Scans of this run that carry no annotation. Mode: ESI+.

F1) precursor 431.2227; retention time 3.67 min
strong (>30%): 133.0892 431.2271
medium (5-30%): 109.1042 118.0951 163.0252 163.0773 173.0747 177.1172 180.0686 195.1181 197.0154 212.1598 221.1620 225.1038 233.0698 239.1433 250.1607 291.1580 299.1591 300.8237 318.1643 353.1114 356.0991 359.0799 372.2520 412.2693 429.1784 429.2440

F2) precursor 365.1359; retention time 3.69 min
strong (>30%): 365.1377
weak (<5%): 97.0539 99.0848 125.0995 165.0864 183.0777 184.0701 205.0125 209.1297 210.1414 233.0830 243.0887 249.1469 256.1992 258.0551 265.0027 285.0561 286.0628 303.1298 313.0990 331.1968 337.1937 341.0874 342.1764 347.2003 349.1884 350.2488 363.1913

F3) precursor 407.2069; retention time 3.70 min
strong (>30%): 97.0449 119.0574 147.0835 149.0257 151.1114 163.0746 164.0697 165.1364 167.1241 197.1280 201.1250 205.0798 219.0559 219.0983 233.0475 251.0552 251.1269 263.2119 279.0118 303.0688 315.0121 339.2295 345.2272 358.1836 372.1922 405.1834 405.2250 405.2617

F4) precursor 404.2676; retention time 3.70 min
strong (>30%): 118.0481 149.0540 163.0749 233.0737 385.2686 387.2116 404.2703
medium (5-30%): 85.0306 132.1061 142.1179 153.0152 187.1301 206.1082 213.1045 214.1529 234.0912 251.0596 254.1687 263.0955 269.0832 285.2316 316.1362 346.1504 367.1801 368.2338 369.1949 370.2325 389.2165

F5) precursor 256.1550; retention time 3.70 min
strong (>30%): 125.1014 155.0112 163.0620 170.0457 171.0477 172.0454
medium (5-30%): 108.0836 142.9719 143.1416 153.0254 172.0165 172.1612 173.0475 180.0181 195.0532 209.1636 221.1580 221.7949 237.2310 239.1664 240.1203 241.1344

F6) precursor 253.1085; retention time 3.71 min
strong (>30%): 170.0485
medium (5-30%): 98.9870 100.1144 101.0830 142.1336 153.0185 155.0180 171.0190 171.0495 172.0444 173.0526 177.0989 184.1597 195.0443
weak (<5%): 125.0993 128.0277 154.9962 167.1225 169.0845 185.1608

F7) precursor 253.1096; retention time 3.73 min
strong (>30%): 170.0466 172.0435 184.1518 253.1100
medium (5-30%): 96.0693 98.9795 100.1148 101.0909 109.0679 125.1047 127.1127 127.9992 130.0182 135.0709 142.1329 153.0212 155.0176 167.1135 167.1328 169.1262 170.0101 171.0515 173.0538 177.1050 178.0825 184.1220 195.0432 199.1609

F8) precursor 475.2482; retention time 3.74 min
strong (>30%): 87.0448 89.0605 102.0708 123.0387 132.0953 133.0894 164.1086 166.0479 171.1098 175.0581 177.0791 177.0985 177.1140 202.1970 227.1328 229.1372 249.1469 251.1112 265.0858 265.1302 283.1783 303.1154 309.1671 311.1651 337.1765 399.1782 439.2596 442.2695

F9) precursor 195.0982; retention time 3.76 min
strong (>30%): 195.0975
medium (5-30%): 163.0334

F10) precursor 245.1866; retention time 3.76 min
strong (>30%): 245.1842
medium (5-30%): 164.1237 168.1549 170.1643 196.1308 199.1799 213.1564 227.1270 232.7745
weak (<5%): 153.1228 185.1597 209.1392 211.2664

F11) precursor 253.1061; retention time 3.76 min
strong (>30%): 170.0509
medium (5-30%): 81.0573 97.0643 99.0466 125.1056 130.0229 142.1380 143.1369 161.0912 171.0124 172.0429 178.0126 184.1554 195.0449 201.1640 211.1019 235.1430 235.1680 236.2157

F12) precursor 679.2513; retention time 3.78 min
strong (>30%): 337.1066 365.1349
medium (5-30%): 151.0810 335.1808 337.0522 338.1125 366.0925 366.1345
weak (<5%): 173.0905 195.1152 219.1382 227.1303 337.0182 367.1534 367.2155

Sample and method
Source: Homo sapiens
Instrument: maXis
Preparation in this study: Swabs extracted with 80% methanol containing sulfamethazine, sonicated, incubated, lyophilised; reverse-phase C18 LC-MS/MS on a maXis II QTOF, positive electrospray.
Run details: extract: 80% methanol; clinical group: deceased; treatment: decomposition of donor body outdoors; method: reverse phase C18, positive ESI, maXis II; material: skin swab
Data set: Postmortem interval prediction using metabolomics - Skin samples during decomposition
